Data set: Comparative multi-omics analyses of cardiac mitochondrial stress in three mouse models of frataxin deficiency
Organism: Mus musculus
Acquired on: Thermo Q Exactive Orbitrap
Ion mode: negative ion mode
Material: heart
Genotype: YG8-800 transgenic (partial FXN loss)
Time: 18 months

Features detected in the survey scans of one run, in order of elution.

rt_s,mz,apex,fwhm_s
693,463.137,1.1e5,7
693,152.002,9.0e4,11
693,87.045,8.4e4,14
693,433.056,8.2e4,8
693,206.012,7.9e4,9
693,145.618,6.2e4,11
693,335.055,6.2e4,7
693,135.020,5.8e4,7
693,343.091,5.5e4,8
693,228.036,4.7e4,13
693,493.052,2.5e4,6
693,79.955,2.3e4,6
693,379.977,2.1e4,8
694,188.056,2.0e5,11
694,245.971,1.8e5,14
694,413.080,1.0e5,13
694,433.113,1.0e5,6
694,151.040,7.9e4,457
694,246.098,7.9e4,6
694,146.475,7.1e4,7
694,152.046,5.4e4,28
694,138.031,5.0e4,24
694,264.109,4.9e4,6
694,92.034,2.6e4,13
695,441.099,2.0e5,10
695,122.025,1.8e5,6
695,364.038,1.4e5,11
695,477.077,1.0e5,8
695,595.109,9.7e4,8
695,160.025,9.6e4,22
695,595.166,9.2e4,6
695,317.085,6.6e4,10
695,146.071,6.3e4,11
695,655.105,6.1e4,8
695,135.050,6.0e4,33
695,615.125,5.7e4,13
695,440.103,5.6e4,5
695,100.040,5.1e4,11
695,390.034,4.5e4,8
695,230.067,3.7e4,10
